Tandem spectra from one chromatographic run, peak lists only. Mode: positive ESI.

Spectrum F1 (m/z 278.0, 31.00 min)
strong (>30%): 278.3 278.0 276.2
medium (5-30%): 275.7

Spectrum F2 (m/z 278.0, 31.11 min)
strong (>30%): 278.3 276.2
medium (5-30%): 276.5

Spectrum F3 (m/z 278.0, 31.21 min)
strong (>30%): 278.2 278.0 276.2

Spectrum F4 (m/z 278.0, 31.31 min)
strong (>30%): 278.1
medium (5-30%): 278.2 276.2

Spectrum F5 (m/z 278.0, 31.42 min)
strong (>30%): 278.0
medium (5-30%): 278.2 276.3

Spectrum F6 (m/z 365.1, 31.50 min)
strong (>30%): 365.3
medium (5-30%): 363.0
weak (<5%): 363.1

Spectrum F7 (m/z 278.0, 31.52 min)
strong (>30%): 278.0
medium (5-30%): 278.1 276.2 244.0

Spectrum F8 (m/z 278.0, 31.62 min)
strong (>30%): 278.1 276.1
medium (5-30%): 244.0

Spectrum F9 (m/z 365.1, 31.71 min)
strong (>30%): 365.2 363.2
medium (5-30%): 365.3 362.9

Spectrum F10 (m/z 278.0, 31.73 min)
strong (>30%): 278.0 276.1
medium (5-30%): 276.3

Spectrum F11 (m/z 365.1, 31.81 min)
strong (>30%): 365.3 363.2
medium (5-30%): 362.9

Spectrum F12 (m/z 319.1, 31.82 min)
strong (>30%): 319.0 317.1

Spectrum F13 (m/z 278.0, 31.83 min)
strong (>30%): 278.1 276.2

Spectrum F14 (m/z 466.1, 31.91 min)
strong (>30%): 465.7
medium (5-30%): 466.2 465.3

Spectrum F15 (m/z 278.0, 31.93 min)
strong (>30%): 278.1
medium (5-30%): 276.3 276.1

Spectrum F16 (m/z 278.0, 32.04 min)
strong (>30%): 278.2 277.6 276.1

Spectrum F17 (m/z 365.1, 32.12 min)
strong (>30%): 365.2 363.3

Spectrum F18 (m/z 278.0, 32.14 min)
strong (>30%): 278.1 277.6 276.1
medium (5-30%): 278.2

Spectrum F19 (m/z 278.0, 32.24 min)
strong (>30%): 278.0 276.2
weak (<5%): 278.3 275.3

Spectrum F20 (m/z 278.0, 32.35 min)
strong (>30%): 278.0 276.1
medium (5-30%): 278.2
weak (<5%): 275.3

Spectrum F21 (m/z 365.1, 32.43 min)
strong (>30%): 365.2
medium (5-30%): 363.2

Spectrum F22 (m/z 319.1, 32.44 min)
strong (>30%): 319.3 319.1 317.3

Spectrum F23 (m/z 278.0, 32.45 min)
strong (>30%): 278.0 276.1 275.8
medium (5-30%): 278.1

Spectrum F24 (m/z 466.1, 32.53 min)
strong (>30%): 466.2 464.2

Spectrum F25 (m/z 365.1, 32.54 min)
strong (>30%): 365.2
medium (5-30%): 363.2

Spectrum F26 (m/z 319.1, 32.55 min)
strong (>30%): 319.0 317.3
medium (5-30%): 319.3 317.0

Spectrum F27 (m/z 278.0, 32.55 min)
strong (>30%): 278.1 276.2 275.8

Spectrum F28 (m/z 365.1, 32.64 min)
strong (>30%): 365.2
medium (5-30%): 363.2

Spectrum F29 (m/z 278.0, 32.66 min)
strong (>30%): 278.1 276.1
medium (5-30%): 276.3
weak (<5%): 275.7

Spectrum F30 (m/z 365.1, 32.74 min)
strong (>30%): 365.2
medium (5-30%): 363.3
weak (<5%): 170.8

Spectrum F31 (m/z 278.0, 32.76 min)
strong (>30%): 278.0 276.1
medium (5-30%): 278.2
weak (<5%): 275.7

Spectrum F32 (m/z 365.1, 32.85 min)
strong (>30%): 365.2
medium (5-30%): 363.3 363.1
weak (<5%): 170.8

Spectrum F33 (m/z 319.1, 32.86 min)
strong (>30%): 319.1

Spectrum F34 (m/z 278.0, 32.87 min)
strong (>30%): 278.0
medium (5-30%): 276.1

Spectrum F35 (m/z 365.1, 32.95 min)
strong (>30%): 365.2
medium (5-30%): 363.1

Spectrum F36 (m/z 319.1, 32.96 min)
strong (>30%): 319.1 317.2

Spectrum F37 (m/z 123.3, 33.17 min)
strong (>30%): 123.3
medium (5-30%): 123.7
weak (<5%): 95.9

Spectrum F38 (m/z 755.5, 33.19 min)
strong (>30%): 737.6 667.3 631.3 529.3 434.2 401.2 399.3 361.2 343.1 255.1

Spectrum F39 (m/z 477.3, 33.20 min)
strong (>30%): 459.2 441.2 403.2 329.2 271.1 269.1 255.0 139.1
medium (5-30%): 211.1 183.3

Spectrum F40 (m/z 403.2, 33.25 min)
strong (>30%): 211.1 197.1
medium (5-30%): 374.0 328.1 287.1 269.2 237.1 198.1 197.5 137.1

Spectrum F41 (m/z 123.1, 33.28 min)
strong (>30%): 123.3
weak (<5%): 82.0

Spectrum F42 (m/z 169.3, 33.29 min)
strong (>30%): 109.4
medium (5-30%): 169.1 151.2 141.2 123.3 109.8
weak (<5%): 150.1 123.6 111.3 110.4

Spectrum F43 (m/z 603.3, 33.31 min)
strong (>30%): 473.2 455.2 443.2 357.2 341.2 329.0 271.0 267.1 255.1 181.1

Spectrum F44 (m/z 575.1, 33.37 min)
strong (>30%): 516.1 439.2 415.3 385.2 354.3 325.2 323.1 315.2 271.1 211.1

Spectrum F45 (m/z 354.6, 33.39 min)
strong (>30%): 354.3 331.3
medium (5-30%): 335.2 333.1 332.3 331.7 313.2 295.3 235.2 193.1

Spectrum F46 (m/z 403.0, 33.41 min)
strong (>30%): 385.2 367.1 329.2 271.0 255.1 197.1
medium (5-30%): 284.2 211.1 165.2 123.2

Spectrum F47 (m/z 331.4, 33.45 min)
strong (>30%): 331.4
medium (5-30%): 313.4
weak (<5%): 296.3 295.3 145.3 129.1

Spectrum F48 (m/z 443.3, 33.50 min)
strong (>30%): 424.5 391.3 317.3 283.2 277.1 273.1 234.9 203.1 176.9 123.1

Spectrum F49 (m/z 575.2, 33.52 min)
strong (>30%): 557.4 501.2 371.2 355.2 301.2 297.9 283.1 241.1 235.9 229.9

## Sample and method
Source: Heteropterys umbellata
MS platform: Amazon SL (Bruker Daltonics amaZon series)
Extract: 80% ethanol
Method: LC-MS/MS MRM positive mode, ion trap
Material: stem bark
Dataset: Quantification and validation (MRM) of analysis - compounds isolated from Heteropterys umbellata (Malpighiaceae)
Tags: Malpighiaceae, Plants, Heteropterys umbellata, Quantification, MRM
